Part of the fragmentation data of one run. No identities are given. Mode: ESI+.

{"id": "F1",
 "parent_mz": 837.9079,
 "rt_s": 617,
 "msms": [[173.0739,0.22],[532.0217,0.17],[699.4809,0.19],[726.1632,0.26],[740.8378,0.19],[784.2143,0.19],[789.2073,0.17],[804.5327,0.18],[827.5512,0.17],[833.9067,0.17],[834.5963,0.19],[835.6042,0.23],[835.9708,0.17],[837.9045,1.00]]}

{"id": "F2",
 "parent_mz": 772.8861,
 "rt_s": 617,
 "msms": [[273.1750,0.15],[720.3094,0.13],[725.8335,0.26],[726.1523,0.14],[768.8480,0.37],[769.1932,0.61],[769.3925,0.18],[769.5190,1.00],[769.8558,0.82],[769.9719,0.15],[770.1882,0.41],[770.5233,0.27],[771.1899,0.14],[772.8774,0.40]]}

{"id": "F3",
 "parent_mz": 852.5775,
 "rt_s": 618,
 "msms": [[201.1018,0.08],[322.1606,0.10],[446.2797,0.07],[698.7371,0.08],[709.4612,0.11],[725.4987,0.10],[788.8659,0.12],[837.8975,0.08],[849.5679,0.08],[849.6466,0.12],[850.0624,0.10],[850.5931,0.16],[850.9152,0.19],[852.5723,1.00]]}

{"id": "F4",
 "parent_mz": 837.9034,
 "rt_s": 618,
 "msms": [[173.0757,0.17],[248.1573,0.08],[313.1859,0.11],[376.9060,0.09],[461.7939,0.09],[503.3189,0.08],[699.4666,0.12],[725.8350,0.11],[756.4962,0.10],[779.5193,0.13],[833.8964,0.12],[835.5956,0.17],[836.2466,0.25],[837.9000,1.00]]}

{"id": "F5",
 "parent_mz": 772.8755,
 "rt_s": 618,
 "msms": [[329.2107,0.18],[563.3706,0.20],[685.9641,0.19],[726.1586,0.25],[726.5087,0.21],[769.0343,0.20],[769.1902,1.00],[769.5267,0.42],[769.8511,0.32],[770.0370,0.25],[770.1847,0.20],[770.2585,0.22],[770.5213,0.27],[772.8670,0.28]]}

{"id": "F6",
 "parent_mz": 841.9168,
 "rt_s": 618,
 "msms": [[657.4408,0.19],[788.8839,0.40],[789.2096,0.54],[789.5525,0.28],[837.5845,0.41],[837.9017,0.66],[838.2393,1.00],[838.5815,0.58],[838.9178,0.39],[839.9105,0.24],[840.0689,0.22],[840.2681,0.25],[840.3301,0.22],[841.9088,0.94]]}

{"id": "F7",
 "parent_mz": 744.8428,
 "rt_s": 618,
 "msms": [[233.1701,0.08],[725.4963,0.16],[725.8270,0.15],[726.1620,0.23],[726.4940,0.13],[737.5063,0.06],[740.5078,0.14],[740.8425,0.65],[741.1748,1.00],[741.5105,0.24],[741.8446,0.32],[742.1836,0.10],[742.8478,0.10],[744.8377,0.36]]}

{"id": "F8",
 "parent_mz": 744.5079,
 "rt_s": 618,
 "msms": [[117.0909,0.03],[415.2585,0.03],[725.4988,0.10],[725.8266,0.10],[726.1618,0.11],[726.5027,0.03],[740.5028,0.64],[740.8394,1.00],[741.1745,0.77],[741.2723,0.03],[741.5059,0.26],[741.8389,0.13],[742.1827,0.04],[744.5065,0.32]]}

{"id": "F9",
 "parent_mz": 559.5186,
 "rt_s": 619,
 "msms": [[193.0936,0.05],[204.9810,0.08],[225.0650,0.05],[326.0177,0.07],[335.1765,0.06],[371.1569,0.09],[388.2240,0.06],[393.2022,0.06],[461.3551,0.05],[501.3761,0.05],[529.2651,0.06],[557.3136,0.10],[557.5208,0.06],[559.5189,1.00]]}

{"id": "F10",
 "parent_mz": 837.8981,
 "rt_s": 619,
 "msms": [[173.0826,0.11],[351.2489,0.06],[725.5073,0.07],[725.8188,0.06],[749.4608,0.06],[818.5362,0.06],[833.5637,0.08],[833.9055,0.06],[834.5690,0.06],[834.9232,0.10],[835.5681,0.08],[835.9103,0.07],[836.2489,0.11],[837.9048,1.00]]}

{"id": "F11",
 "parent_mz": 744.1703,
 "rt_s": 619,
 "msms": [[408.7559,0.04],[725.4893,0.11],[725.8275,0.11],[726.1617,0.04],[726.5045,0.06],[740.1720,0.41],[740.5060,1.00],[740.8413,0.96],[740.9391,0.06],[741.1748,0.40],[741.5024,0.21],[741.8405,0.05],[742.5190,0.04],[744.1735,0.19]]}

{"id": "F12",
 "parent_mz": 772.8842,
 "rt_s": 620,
 "msms": [[186.1221,0.22],[424.7768,0.25],[447.2776,0.21],[627.4216,0.34],[721.3190,0.22],[768.8516,0.45],[769.0477,0.40],[769.1824,0.49],[769.2535,0.21],[769.5297,1.00],[769.8613,0.53],[770.2018,0.21],[771.1973,0.33],[772.8824,0.21]]}

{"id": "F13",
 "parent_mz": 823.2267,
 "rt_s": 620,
 "msms": [[157.1239,0.09],[166.1239,0.08],[175.1324,0.12],[235.1569,0.13],[351.2230,0.07],[793.8496,0.09],[808.5441,0.08],[819.2287,0.07],[819.5794,0.12],[819.9012,0.11],[820.5921,0.07],[821.2375,0.12],[821.5886,0.29],[823.2279,1.00]]}

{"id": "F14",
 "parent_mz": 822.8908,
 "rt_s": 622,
 "msms": [[322.7336,0.07],[335.7157,0.05],[366.2467,0.05],[429.2777,0.06],[629.8018,0.06],[649.4559,0.06],[726.1649,0.12],[774.3792,0.06],[783.5206,0.07],[819.5682,0.14],[819.8625,0.06],[820.0883,0.06],[821.2357,0.18],[822.8865,1.00]]}

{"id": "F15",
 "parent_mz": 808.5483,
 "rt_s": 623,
 "msms": [[117.0902,0.10],[560.5151,0.07],[725.5057,0.10],[759.5157,0.08],[787.0253,0.08],[788.8665,0.12],[799.2371,0.07],[803.8779,0.07],[804.2097,0.16],[805.5366,0.13],[805.8904,0.08],[806.5773,0.08],[806.7465,0.08],[808.5468,1.00]]}

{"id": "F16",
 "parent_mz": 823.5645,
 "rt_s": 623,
 "msms": [[173.0778,0.09],[559.5581,0.06],[677.4401,0.06],[725.5069,0.09],[759.8314,0.06],[774.1856,0.11],[774.5124,0.08],[774.8521,0.06],[776.1870,0.06],[789.1968,0.10],[819.6092,0.06],[820.0822,0.15],[821.5839,0.08],[823.5583,1.00]]}

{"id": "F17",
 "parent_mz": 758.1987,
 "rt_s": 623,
 "msms": [[244.1618,0.30],[408.2629,0.32],[409.7806,0.31],[445.2877,0.32],[505.3318,0.31],[554.3665,0.30],[603.4164,0.30],[605.9088,0.34],[754.6453,0.29],[754.8508,0.60],[755.1730,0.74],[755.8456,0.32],[756.0593,0.35],[758.2040,1.00]]}

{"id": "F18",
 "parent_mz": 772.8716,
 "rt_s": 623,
 "msms": [[373.2527,0.50],[438.2833,0.39],[447.2881,0.40],[479.4690,0.40],[679.4680,0.41],[725.8312,1.00],[759.8568,0.67],[768.8466,0.42],[769.1996,0.92],[769.5231,0.92],[769.8651,0.61],[770.8849,0.55],[771.0205,0.49],[771.2695,0.57]]}

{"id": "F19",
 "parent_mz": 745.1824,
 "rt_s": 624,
 "msms": [[115.0749,0.05],[117.0905,0.08],[175.1317,0.05],[679.4783,0.05],[719.8400,0.05],[725.4988,0.09],[725.8241,0.07],[726.1688,0.05],[739.5122,0.06],[741.5146,0.05],[742.1567,0.06],[742.5103,0.05],[743.5311,0.08],[745.1796,1.00]]}

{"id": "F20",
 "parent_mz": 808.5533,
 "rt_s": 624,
 "msms": [[87.0432,0.12],[670.4542,0.09],[748.3741,0.10],[759.8436,0.10],[760.5306,0.14],[804.2175,0.20],[804.5596,0.12],[804.8853,0.15],[805.0713,0.11],[805.5672,0.15],[806.0654,0.09],[806.5748,0.22],[806.8882,0.19],[808.5538,1.00]]}

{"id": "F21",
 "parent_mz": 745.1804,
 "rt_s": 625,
 "msms": [[87.0446,0.04],[108.0862,0.04],[157.1243,0.04],[175.1358,0.04],[264.1817,0.04],[497.8273,0.05],[563.3685,0.04],[703.7299,0.05],[725.4966,0.09],[725.8315,0.13],[737.5065,0.04],[743.1990,0.05],[743.5248,0.12],[745.1793,1.00]]}

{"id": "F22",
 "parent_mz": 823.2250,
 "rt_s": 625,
 "msms": [[677.9423,0.05],[744.8601,0.07],[764.4896,0.09],[768.8532,0.05],[770.9968,0.06],[774.1872,0.09],[808.2225,0.06],[819.0304,0.05],[821.0792,0.05],[821.1755,0.05],[821.2421,0.09],[821.5828,0.12],[821.6641,0.05],[823.2265,1.00]]}

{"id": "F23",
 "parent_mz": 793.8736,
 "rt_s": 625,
 "msms": [[143.1069,0.20],[295.1608,0.12],[629.1006,0.11],[735.5040,0.16],[740.5011,0.12],[752.7649,0.12],[763.8560,0.11],[774.1851,0.17],[774.5429,0.15],[789.5311,0.14],[789.8745,0.34],[790.2038,0.44],[792.2249,0.15],[793.8739,1.00]]}

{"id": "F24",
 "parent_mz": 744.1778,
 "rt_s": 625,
 "msms": [[331.1996,0.14],[344.8976,0.10],[725.4972,0.15],[725.8176,0.12],[726.1684,0.12],[737.4843,0.14],[737.5206,0.11],[740.1650,0.13],[740.5062,0.38],[740.8450,0.34],[741.1784,0.26],[741.4902,0.11],[742.5217,0.15],[744.1746,1.00]]}

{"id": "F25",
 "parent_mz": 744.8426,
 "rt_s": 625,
 "msms": [[115.0715,0.03],[117.0885,0.06],[244.1660,0.03],[679.4789,0.02],[725.4938,0.06],[725.8131,0.05],[726.1658,0.03],[737.5109,0.03],[740.8281,0.06],[741.1774,0.04],[742.1659,0.04],[742.5164,0.03],[743.1854,0.02],[744.8435,1.00]]}

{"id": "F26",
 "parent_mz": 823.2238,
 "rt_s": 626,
 "msms": [[100.0802,0.05],[324.8227,0.05],[389.2467,0.05],[723.0865,0.05],[764.5459,0.04],[772.6022,0.05],[774.5296,0.06],[774.8761,0.06],[778.8619,0.05],[791.8463,0.07],[821.0520,0.06],[821.2255,0.07],[821.5855,0.13],[823.2348,1.00]]}

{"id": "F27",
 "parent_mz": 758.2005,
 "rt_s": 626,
 "msms": [[115.0681,0.34],[389.2430,0.35],[402.2635,0.34],[403.2885,0.33],[488.8193,0.37],[496.3221,0.52],[554.3820,0.32],[607.3942,0.43],[621.4271,0.45],[754.4931,0.57],[755.0471,0.36],[755.1877,0.51],[755.5272,1.00],[758.2059,0.34]]}

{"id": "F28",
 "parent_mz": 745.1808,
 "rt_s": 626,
 "msms": [[117.0889,0.06],[175.1348,0.04],[264.1748,0.03],[273.1884,0.03],[505.3375,0.03],[505.3682,0.03],[725.4990,0.04],[725.8257,0.03],[726.1635,0.03],[726.4926,0.03],[742.5349,0.03],[743.1922,0.08],[743.5112,0.07],[745.1759,1.00]]}

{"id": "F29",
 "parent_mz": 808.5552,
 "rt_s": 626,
 "msms": [[79.0621,0.06],[241.1374,0.08],[361.2250,0.06],[726.1429,0.06],[759.5170,0.07],[759.8480,0.06],[768.5402,0.05],[783.5251,0.05],[789.1974,0.07],[804.5593,0.08],[806.0700,0.07],[806.5793,0.08],[806.8504,0.06],[808.5487,1.00]]}

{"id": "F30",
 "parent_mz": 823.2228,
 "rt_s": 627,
 "msms": [[87.0425,0.03],[99.0812,0.04],[175.1319,0.03],[584.3637,0.03],[793.5101,0.04],[818.5583,0.04],[819.5958,0.04],[820.0789,0.06],[820.2327,0.05],[820.5726,0.05],[820.8958,0.04],[821.2456,0.07],[821.5842,0.04],[823.2254,1.00]]}

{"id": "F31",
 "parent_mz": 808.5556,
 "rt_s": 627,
 "msms": [[87.0437,0.04],[166.1239,0.04],[743.3714,0.03],[760.1780,0.07],[760.5425,0.04],[760.8530,0.04],[789.2082,0.04],[804.2073,0.05],[806.0447,0.04],[806.2012,0.05],[806.2424,0.05],[806.5721,0.13],[806.9011,0.06],[808.5549,1.00]]}

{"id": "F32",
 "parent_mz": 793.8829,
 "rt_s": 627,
 "msms": [[378.9698,0.12],[576.3873,0.09],[640.9763,0.11],[740.1710,0.12],[767.7936,0.10],[775.3260,0.11],[790.0383,0.13],[790.2142,0.12],[790.8608,0.10],[791.3453,0.09],[791.5444,0.11],[792.2269,0.16],[792.3583,0.09],[793.8711,1.00]]}

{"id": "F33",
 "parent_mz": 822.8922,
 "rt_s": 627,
 "msms": [[115.0735,0.09],[325.2112,0.13],[325.8749,0.07],[554.3751,0.09],[591.8757,0.07],[621.4095,0.08],[729.9909,0.07],[737.5119,0.07],[759.8396,0.14],[819.0623,0.15],[819.2220,0.10],[821.0679,0.11],[821.2541,0.14],[822.8926,1.00]]}

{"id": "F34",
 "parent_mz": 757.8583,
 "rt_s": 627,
 "msms": [[117.0856,0.27],[267.1778,0.27],[307.9967,0.33],[467.8094,0.37],[496.3276,0.28],[665.4506,0.31],[679.4542,0.27],[737.5420,0.27],[754.1652,0.33],[754.5099,0.57],[754.8399,0.70],[755.1833,0.41],[755.5289,1.00],[755.8586,0.33]]}

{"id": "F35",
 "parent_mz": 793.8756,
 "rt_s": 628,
 "msms": [[215.1505,0.06],[582.3874,0.06],[745.1749,0.10],[751.1600,0.07],[752.1788,0.07],[789.8812,0.12],[790.0719,0.06],[790.1994,0.14],[790.5545,0.11],[791.5404,0.08],[792.0283,0.06],[792.1931,0.11],[792.2283,0.09],[793.8773,1.00]]}

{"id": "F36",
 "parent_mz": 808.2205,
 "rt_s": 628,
 "msms": [[99.0795,0.10],[117.0920,0.07],[217.1008,0.11],[286.8615,0.07],[321.2166,0.07],[744.8312,0.10],[745.5184,0.08],[759.8449,0.10],[760.1925,0.08],[804.2070,0.10],[805.3663,0.07],[805.5607,0.07],[806.5684,0.18],[808.2223,1.00]]}

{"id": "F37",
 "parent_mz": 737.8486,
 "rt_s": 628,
 "msms": [[206.1373,0.81],[233.1726,0.66],[248.1634,0.56],[267.8485,0.63],[351.2260,0.84],[438.7898,0.54],[495.8321,0.57],[496.8357,0.71],[525.8532,0.78],[680.4637,0.54],[735.1733,0.96],[735.5045,1.00],[735.8262,0.63],[736.1699,0.83]]}

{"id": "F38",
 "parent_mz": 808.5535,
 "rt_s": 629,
 "msms": [[108.0891,0.03],[264.1851,0.04],[412.9709,0.03],[453.8095,0.04],[745.5060,0.03],[756.8728,0.03],[759.5230,0.07],[760.1831,0.04],[775.1968,0.04],[804.8716,0.04],[805.5798,0.04],[806.5571,0.14],[806.8948,0.08],[808.5520,1.00]]}

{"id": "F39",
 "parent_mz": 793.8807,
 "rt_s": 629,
 "msms": [[85.0642,0.10],[203.0413,0.08],[447.3008,0.08],[678.4808,0.08],[709.4609,0.10],[745.1819,0.16],[757.5254,0.08],[763.5127,0.10],[774.8661,0.14],[778.3279,0.09],[779.5294,0.08],[789.8752,0.11],[791.0319,0.08],[793.8695,1.00]]}

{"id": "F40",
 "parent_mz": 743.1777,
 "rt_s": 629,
 "msms": [[123.0383,0.45],[215.1408,0.48],[218.1072,0.63],[306.2030,0.68],[371.2307,0.45],[410.7784,0.50],[467.3105,0.58],[737.4818,0.53],[738.4966,0.46],[739.2502,0.56],[739.5029,0.59],[740.5060,1.00],[740.8380,0.60],[743.1877,0.77]]}

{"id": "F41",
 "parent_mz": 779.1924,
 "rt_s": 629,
 "msms": [[739.2471,0.13],[759.5223,0.51],[759.8594,0.42],[760.1954,0.25],[767.5393,0.15],[774.8751,0.14],[775.1883,0.50],[775.2534,0.25],[775.5321,0.64],[775.8616,0.22],[776.5476,0.30],[776.8694,0.20],[777.5394,0.14],[779.1983,1.00]]}

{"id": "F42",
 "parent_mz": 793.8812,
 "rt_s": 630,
 "msms": [[273.1984,0.04],[525.8499,0.04],[621.4285,0.05],[745.1673,0.06],[745.5267,0.08],[760.1958,0.05],[774.5442,0.05],[774.8662,0.06],[789.5438,0.06],[790.5641,0.07],[791.5515,0.07],[791.8636,0.05],[792.2292,0.13],[793.8804,1.00]]}

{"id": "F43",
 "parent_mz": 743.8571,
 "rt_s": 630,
 "msms": [[101.0932,0.24],[117.0900,0.26],[175.1320,0.29],[186.1203,0.17],[215.1504,0.22],[387.2325,0.15],[561.3653,0.26],[679.4349,0.27],[737.5057,0.19],[740.2391,0.38],[740.4995,1.00],[740.9828,0.18],[741.0357,0.17],[741.1895,0.17]]}

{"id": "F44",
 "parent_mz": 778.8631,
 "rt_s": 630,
 "msms": [[432.2825,0.13],[725.1646,0.14],[759.5129,0.13],[759.8608,0.54],[760.1938,0.36],[774.5302,0.55],[774.8560,0.89],[775.1959,0.42],[775.5119,0.24],[775.5477,0.27],[775.8690,0.20],[776.0581,0.16],[777.0146,0.17],[778.8741,1.00]]}
